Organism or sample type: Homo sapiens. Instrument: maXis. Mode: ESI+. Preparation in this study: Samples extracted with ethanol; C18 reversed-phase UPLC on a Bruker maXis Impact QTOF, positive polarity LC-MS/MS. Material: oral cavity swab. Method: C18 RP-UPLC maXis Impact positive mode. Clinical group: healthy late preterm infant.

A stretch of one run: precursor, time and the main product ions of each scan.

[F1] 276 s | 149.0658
BEGIN PEAKS
77.042=24
78.046=2
91.057=3
95.053=38
105.039=100
106.041=10
149.066=18
END PEAKS

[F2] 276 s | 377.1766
BEGIN PEAKS
105.038=24
179.009=24
191.067=11
197.020=40
197.091=21
209.077=13
215.031=73
258.112=100
295.097=46
313.108=27
END PEAKS

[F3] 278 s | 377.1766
BEGIN PEAKS
105.038=24
179.009=22
197.020=41
197.092=22
206.097=12
209.077=11
215.031=69
258.112=100
295.097=54
313.108=27
END PEAKS

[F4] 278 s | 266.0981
BEGIN PEAKS
105.038=48
132.979=10
148.995=16
150.990=100
169.001=51
194.982=11
207.041=10
209.034=27
212.992=32
253.025=26
END PEAKS

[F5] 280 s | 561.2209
BEGIN PEAKS
197.019=22
215.031=28
261.120=27
295.096=44
313.107=54
323.093=100
324.094=16
341.103=85
342.107=14
353.241=12
END PEAKS

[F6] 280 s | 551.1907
BEGIN PEAKS
163.082=57
197.019=31
215.030=58
239.137=23
295.097=68
296.099=14
313.108=100
314.110=18
331.074=83
333.072=26
END PEAKS

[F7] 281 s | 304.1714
BEGIN PEAKS
105.038=38
179.009=38
197.018=54
215.030=100
229.081=21
231.099=22
247.094=55
269.115=39
271.131=18
287.126=40
END PEAKS

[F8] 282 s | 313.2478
BEGIN PEAKS
105.037=34
149.065=100
199.082=12
213.062=8
225.062=24
226.066=5
227.077=9
241.094=12
295.142=85
296.147=15
END PEAKS

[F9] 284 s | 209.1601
BEGIN PEAKS
77.041=6
95.052=11
105.037=100
106.040=5
107.088=2
133.105=4
135.124=2
149.064=43
150.068=3
END PEAKS

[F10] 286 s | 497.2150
BEGIN PEAKS
117.074=4
175.117=4
259.103=22
261.118=100
262.121=10
317.148=4
377.167=10
437.191=16
438.193=4
497.215=15
END PEAKS

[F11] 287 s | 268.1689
BEGIN PEAKS
95.055=47
105.037=100
109.034=75
109.101=33
149.064=43
179.003=38
197.018=75
207.146=43
215.028=54
268.172=96
END PEAKS

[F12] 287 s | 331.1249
BEGIN PEAKS
105.037=33
106.039=2
149.064=100
149.101=2
150.068=11
150.988=2
215.031=5
331.126=15
END PEAKS

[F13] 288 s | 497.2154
BEGIN PEAKS
117.073=4
175.118=4
259.102=100
260.106=15
261.117=59
262.121=7
317.145=6
377.168=7
437.192=10
497.214=11
END PEAKS

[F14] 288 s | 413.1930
BEGIN PEAKS
105.038=30
131.092=11
133.106=13
149.064=100
150.067=11
197.020=12
215.030=16
235.141=11
259.105=16
261.119=36
END PEAKS

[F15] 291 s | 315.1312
BEGIN PEAKS
105.036=37
149.064=100
150.067=10
209.066=8
END PEAKS

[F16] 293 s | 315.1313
BEGIN PEAKS
105.036=33
149.064=100
150.067=9
152.067=2
153.074=8
158.158=2
181.069=4
209.065=45
210.069=7
253.093=11
END PEAKS

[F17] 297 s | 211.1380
BEGIN PEAKS
77.042=4
95.051=11
105.036=100
105.074=2
106.040=6
149.063=52
150.066=3
END PEAKS

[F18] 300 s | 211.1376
BEGIN PEAKS
77.041=6
79.055=2
81.072=2
93.071=3
95.051=11
105.036=100
105.071=4
106.040=6
149.064=42
END PEAKS

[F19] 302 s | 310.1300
BEGIN PEAKS
71.016=13
86.992=3
100.024=14
116.019=32
118.034=21
166.960=100
167.962=3
168.956=4
184.971=8
END PEAKS

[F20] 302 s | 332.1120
BEGIN PEAKS
105.036=24
106.039=2
140.016=21
149.063=100
150.065=9
177.032=14
195.044=3
332.111=3
END PEAKS

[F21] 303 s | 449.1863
BEGIN PEAKS
67.058=1
105.036=2
149.064=3
215.027=2
233.081=2
285.071=1
333.101=18
334.102=4
447.276=3
449.187=100
END PEAKS

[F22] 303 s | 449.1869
BEGIN PEAKS
105.035=2
149.061=2
197.015=1
233.082=2
247.088=1
333.101=26
334.104=5
335.102=2
447.278=1
449.187=100
END PEAKS

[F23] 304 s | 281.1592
BEGIN PEAKS
165.074=12
179.089=10
183.085=18
193.069=12
197.063=40
199.079=14
207.084=15
211.080=100
212.084=16
225.095=34
END PEAKS

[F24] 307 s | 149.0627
BEGIN PEAKS
77.040=22
95.050=28
105.037=100
106.040=7
149.062=18
END PEAKS

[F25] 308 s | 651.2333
BEGIN PEAKS
243.064=3
321.209=10
337.111=100
338.115=20
339.116=3
353.107=8
649.288=2
END PEAKS

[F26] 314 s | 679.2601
BEGIN PEAKS
149.062=3
165.056=3
335.224=5
337.110=23
338.113=4
351.187=3
353.105=100
354.108=9
365.141=49
366.144=11
END PEAKS

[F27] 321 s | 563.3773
BEGIN PEAKS
215.023=5
277.180=14
293.179=9
337.104=10
371.213=5
447.276=11
505.317=6
561.251=9
561.346=27
563.374=100
END PEAKS

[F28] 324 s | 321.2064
BEGIN PEAKS
105.034=4
167.071=5
179.001=4
197.014=11
206.059=4
215.025=17
221.081=12
319.188=8
319.250=4
321.206=100
END PEAKS

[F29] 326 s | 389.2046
BEGIN PEAKS
140.006=100
154.004=79
163.009=68
182.036=46
210.067=33
219.056=66
237.066=50
265.063=50
306.999=34
321.125=63
END PEAKS

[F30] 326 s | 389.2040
BEGIN PEAKS
140.007=100
154.005=94
163.010=83
182.035=59
219.057=62
237.066=77
265.062=47
283.072=36
307.000=44
321.124=65
END PEAKS

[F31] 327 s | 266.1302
BEGIN PEAKS
126.971=23
128.987=22
140.006=25
144.982=24
149.049=23
167.060=23
190.988=22
201.045=36
219.055=100
237.067=82
END PEAKS

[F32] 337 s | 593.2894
BEGIN PEAKS
107.049=22
187.112=16
277.123=27
337.106=24
557.269=50
558.274=20
575.286=18
591.287=15
591.342=17
591.406=100
END PEAKS

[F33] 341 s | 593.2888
BEGIN PEAKS
223.074=34
224.081=15
371.212=16
398.186=25
399.157=16
400.166=16
575.278=79
576.280=36
591.274=17
591.404=100
END PEAKS

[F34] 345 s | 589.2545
BEGIN PEAKS
199.074=49
223.075=63
251.109=67
265.085=52
293.117=48
369.195=57
371.208=67
414.181=44
571.247=51
589.259=100
END PEAKS

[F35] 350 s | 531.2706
BEGIN PEAKS
118.086=12
119.085=100
120.088=17
133.063=11
135.080=10
155.028=5
261.109=5
263.126=7
529.274=6
529.342=11
END PEAKS

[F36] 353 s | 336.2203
BEGIN PEAKS
91.056=22
105.033=93
149.058=59
150.062=24
151.065=27
197.011=49
215.021=68
285.065=37
294.242=77
336.221=100
END PEAKS

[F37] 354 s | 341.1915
BEGIN PEAKS
105.033=100
106.035=6
149.058=3
163.074=81
164.076=6
215.020=5
269.135=4
285.104=3
285.129=7
341.192=48
END PEAKS

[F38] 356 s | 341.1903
BEGIN PEAKS
105.032=100
105.068=3
133.063=4
149.059=4
163.074=83
164.077=7
215.016=3
269.135=4
285.127=10
341.192=43
END PEAKS

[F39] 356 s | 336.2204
BEGIN PEAKS
105.034=48
106.034=27
149.060=41
150.065=62
197.009=25
215.021=53
285.061=32
292.235=34
294.240=100
336.219=91
END PEAKS

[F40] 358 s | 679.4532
BEGIN PEAKS
335.218=4
337.103=42
338.108=10
363.115=2
365.133=100
365.225=3
366.136=23
367.143=4
677.432=3
679.454=79
END PEAKS

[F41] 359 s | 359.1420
BEGIN PEAKS
105.032=100
106.036=11
113.060=12
121.027=65
149.058=61
163.074=68
164.078=13
179.069=48
180.071=8
191.072=13
END PEAKS

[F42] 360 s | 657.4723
BEGIN PEAKS
149.059=7
227.126=3
337.102=50
338.105=100
339.107=99
340.110=58
341.113=7
469.042=4
619.219=6
620.224=2
END PEAKS

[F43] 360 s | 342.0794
BEGIN PEAKS
105.033=100
106.037=8
149.058=67
150.983=20
163.074=9
168.993=10
195.008=12
212.983=18
238.998=18
283.023=19
END PEAKS

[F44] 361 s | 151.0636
BEGIN PEAKS
77.039=26
78.042=3
95.049=34
96.052=4
105.034=100
106.037=15
149.059=19
END PEAKS

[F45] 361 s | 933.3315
BEGIN PEAKS
469.043=8
619.219=100
620.222=35
621.220=11
622.221=2
637.228=11
638.232=4
END PEAKS

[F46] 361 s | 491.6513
BEGIN PEAKS
105.033=40
149.058=63
215.021=11
285.062=9
334.094=100
335.096=12
371.076=13
389.087=10
475.102=29
476.105=9
END PEAKS

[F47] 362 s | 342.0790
BEGIN PEAKS
95.048=7
105.033=100
106.037=7
149.058=61
150.983=19
168.993=9
195.008=11
212.982=18
238.997=20
283.023=20
END PEAKS

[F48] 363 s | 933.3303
BEGIN PEAKS
469.042=9
619.218=100
620.221=35
621.218=11
622.219=2
637.227=12
638.231=4
END PEAKS

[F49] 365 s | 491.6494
BEGIN PEAKS
105.032=43
149.058=66
150.061=8
215.019=11
285.060=11
334.092=100
335.096=10
371.075=12
389.085=9
475.100=28
END PEAKS

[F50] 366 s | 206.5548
BEGIN PEAKS
77.038=14
95.048=30
105.033=100
150.981=16
160.988=14
168.991=10
178.998=34
197.009=56
END PEAKS

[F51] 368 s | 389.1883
BEGIN PEAKS
105.031=13
132.063=5
149.057=8
197.008=5
215.020=9
233.075=100
234.079=14
356.219=4
387.219=4
389.188=86
END PEAKS

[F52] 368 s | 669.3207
BEGIN PEAKS
149.057=6
337.097=11
353.071=8
355.207=13
371.204=7
373.220=100
374.224=23
391.230=39
392.233=8
669.321=20
END PEAKS

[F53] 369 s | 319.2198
BEGIN PEAKS
105.032=70
106.036=25
149.058=100
150.061=72
151.063=51
163.050=49
181.060=29
209.052=18
215.021=15
319.220=26
END PEAKS

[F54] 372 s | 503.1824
BEGIN PEAKS
99.042=2
105.032=13
149.057=100
150.061=12
193.083=5
282.079=4
337.122=3
END PEAKS

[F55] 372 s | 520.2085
BEGIN PEAKS
99.042=2
105.032=11
149.057=100
150.061=12
184.070=58
185.074=3
193.083=7
337.123=4
END PEAKS

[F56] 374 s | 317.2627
BEGIN PEAKS
81.069=3
95.084=4
105.032=39
106.036=3
109.099=3
123.115=2
133.099=2
149.057=100
150.060=11
END PEAKS

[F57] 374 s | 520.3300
BEGIN PEAKS
86.095=3
105.031=3
124.996=5
149.057=21
150.061=2
184.070=100
185.073=7
337.267=3
520.334=2
END PEAKS

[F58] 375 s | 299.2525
BEGIN PEAKS
81.069=15
105.031=36
107.084=16
109.100=29
137.092=17
139.071=24
149.130=21
151.146=22
167.141=18
195.134=100
END PEAKS

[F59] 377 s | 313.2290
BEGIN PEAKS
105.032=35
149.057=100
150.061=6
241.081=2
293.205=4
313.228=12
END PEAKS

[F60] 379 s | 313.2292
BEGIN PEAKS
105.032=32
149.057=100
150.060=5
241.082=3
249.058=2
293.206=7
313.229=23
END PEAKS

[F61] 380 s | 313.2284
BEGIN PEAKS
105.032=37
149.057=100
150.060=5
293.207=5
313.228=22
END PEAKS

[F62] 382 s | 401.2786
BEGIN PEAKS
105.031=1
149.058=1
155.069=2
156.078=2
204.038=1
212.138=1
271.067=1
345.137=3
399.180=2
401.278=100
END PEAKS

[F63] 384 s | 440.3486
BEGIN PEAKS
85.098=41
89.058=60
133.083=100
149.058=37
177.108=37
180.986=58
233.071=44
239.142=32
283.169=66
409.173=34
END PEAKS

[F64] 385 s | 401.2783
BEGIN PEAKS
123.076=2
154.062=4
155.069=11
156.078=19
157.083=4
169.085=2
204.039=5
212.140=8
399.176=13
401.278=100
END PEAKS

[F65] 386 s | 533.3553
BEGIN PEAKS
105.029=1
113.059=2
149.057=33
150.061=3
193.081=3
351.137=1
415.275=1
531.352=8
533.356=100
END PEAKS

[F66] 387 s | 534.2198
BEGIN PEAKS
105.031=9
113.058=3
149.056=100
150.060=11
193.083=10
278.073=2
351.137=3
531.351=2
END PEAKS

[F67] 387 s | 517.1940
BEGIN PEAKS
105.031=11
113.057=3
149.056=100
150.059=10
193.081=6
END PEAKS

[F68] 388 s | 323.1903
BEGIN PEAKS
105.031=2
109.003=10
136.996=100
138.000=3
155.007=13
211.068=4
END PEAKS

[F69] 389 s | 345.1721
BEGIN PEAKS
93.070=2
105.031=100
106.034=6
163.072=80
164.076=6
215.041=6
233.052=15
289.111=50
290.116=6
345.172=73
END PEAKS

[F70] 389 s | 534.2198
BEGIN PEAKS
105.031=8
113.056=3
149.057=100
150.060=9
193.082=9
347.102=2
351.133=2
531.351=9
532.355=5
END PEAKS

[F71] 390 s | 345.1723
BEGIN PEAKS
95.084=3
105.031=100
106.034=12
163.072=94
164.075=12
212.980=4
233.048=4
289.110=11
343.214=5
345.170=20
END PEAKS

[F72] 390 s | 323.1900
BEGIN PEAKS
105.031=2
107.081=3
109.002=14
136.997=100
138.978=6
155.007=13
156.986=3
178.998=3
197.011=3
215.016=6
END PEAKS

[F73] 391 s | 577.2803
BEGIN PEAKS
123.041=8
149.056=8
261.103=63
337.096=100
338.100=18
365.128=23
395.188=10
449.241=7
559.271=13
577.282=7
END PEAKS

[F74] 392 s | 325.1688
BEGIN PEAKS
98.982=39
105.032=5
110.981=25
136.996=9
138.976=62
156.986=100
174.998=5
197.010=6
213.045=7
215.017=7
END PEAKS

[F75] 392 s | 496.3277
BEGIN PEAKS
86.094=8
104.104=29
107.083=3
124.996=9
184.069=100
185.071=5
258.103=4
261.104=10
313.269=7
496.327=23
END PEAKS

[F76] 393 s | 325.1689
BEGIN PEAKS
98.982=36
110.981=23
136.995=4
138.975=59
156.986=100
174.994=4
178.997=4
197.007=6
213.045=7
215.019=11
END PEAKS

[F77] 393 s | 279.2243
BEGIN PEAKS
79.053=25
81.068=71
95.084=100
107.082=27
109.098=34
135.115=15
137.129=16
149.092=13
159.114=16
215.016=18
END PEAKS

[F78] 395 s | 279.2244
BEGIN PEAKS
67.053=39
81.068=100
93.068=24
95.083=92
107.083=19
109.098=31
131.083=20
135.113=18
173.129=17
215.017=21
END PEAKS

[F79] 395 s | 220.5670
BEGIN PEAKS
77.037=15
95.046=18
105.031=97
106.035=9
150.980=41
160.987=13
168.990=20
178.996=33
197.007=64
215.016=100
END PEAKS

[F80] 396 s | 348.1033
BEGIN PEAKS
105.031=100
106.035=36
107.036=9
149.056=23
163.071=31
164.075=24
165.078=10
178.999=8
197.007=15
215.018=34
END PEAKS

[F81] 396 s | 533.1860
BEGIN PEAKS
105.031=100
163.071=76
164.074=9
215.017=14
362.118=75
363.120=10
399.100=11
503.123=100
504.127=30
521.132=11
END PEAKS

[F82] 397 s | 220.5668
BEGIN PEAKS
77.037=8
95.047=17
105.031=100
106.036=7
150.980=47
160.987=16
168.990=26
178.996=34
197.007=64
215.016=81
END PEAKS

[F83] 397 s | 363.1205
BEGIN PEAKS
77.037=2
95.046=4
105.031=100
106.034=13
160.987=3
163.071=42
164.075=12
178.997=7
197.007=14
215.017=26
END PEAKS

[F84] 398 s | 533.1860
BEGIN PEAKS
105.031=100
106.034=10
163.071=76
215.016=14
362.117=49
399.101=11
503.123=94
504.127=27
521.132=11
531.348=19
END PEAKS

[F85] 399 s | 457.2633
BEGIN PEAKS
105.031=1
149.055=1
215.017=1
313.148=1
454.177=1
457.264=100
END PEAKS

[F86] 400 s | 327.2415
BEGIN PEAKS
93.064=6
95.083=5
105.030=26
149.055=12
197.009=8
212.977=8
215.016=16
253.013=6
327.242=100
END PEAKS

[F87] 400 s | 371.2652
BEGIN PEAKS
105.030=11
149.057=5
163.070=8
371.265=100
END PEAKS

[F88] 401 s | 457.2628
BEGIN PEAKS
149.055=1
313.155=1
454.177=4
455.180=1
457.263=100
END PEAKS

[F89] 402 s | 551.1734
BEGIN PEAKS
105.031=10
149.055=100
150.059=10
193.080=7
END PEAKS

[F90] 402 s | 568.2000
BEGIN PEAKS
105.031=10
149.055=100
150.059=9
193.080=12
199.175=5
227.169=9
233.073=4
295.065=4
340.248=5
381.084=3
END PEAKS

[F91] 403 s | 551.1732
BEGIN PEAKS
105.030=12
149.055=100
150.058=11
163.070=3
193.079=6
548.365=3
END PEAKS

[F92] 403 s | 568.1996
BEGIN PEAKS
86.094=6
105.030=10
149.055=100
150.058=14
163.071=6
193.080=10
199.174=19
227.168=35
228.172=5
340.251=23
END PEAKS

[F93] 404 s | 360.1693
BEGIN PEAKS
105.030=97
106.034=7
163.070=100
164.073=9
178.996=3
197.006=6
215.016=10
END PEAKS

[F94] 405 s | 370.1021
BEGIN PEAKS
77.037=2
95.046=3
105.030=100
106.034=8
150.980=3
163.070=41
164.074=5
209.018=4
253.008=9
357.032=3
END PEAKS

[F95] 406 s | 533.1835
BEGIN PEAKS
105.030=90
163.070=100
215.016=14
301.100=26
362.116=67
381.089=14
399.099=50
503.121=74
504.124=23
521.131=29
END PEAKS

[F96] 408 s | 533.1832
BEGIN PEAKS
105.030=91
163.070=100
215.015=14
301.100=28
362.116=63
381.088=13
399.098=52
503.121=77
504.124=25
521.130=23
END PEAKS

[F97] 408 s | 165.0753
BEGIN PEAKS
77.037=23
78.040=2
95.046=33
96.050=3
105.032=100
106.035=15
END PEAKS

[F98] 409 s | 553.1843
BEGIN PEAKS
105.030=10
106.045=5
149.054=6
163.069=10
233.071=3
333.084=28
334.089=4
431.152=17
432.158=3
553.186=100
END PEAKS

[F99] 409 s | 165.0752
BEGIN PEAKS
77.037=23
95.046=35
96.049=3
105.032=100
106.035=15
END PEAKS

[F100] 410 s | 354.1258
BEGIN PEAKS
91.052=4
95.046=4
95.081=3
99.077=3
105.030=100
106.033=9
149.055=8
163.070=41
164.072=3
303.064=9
END PEAKS
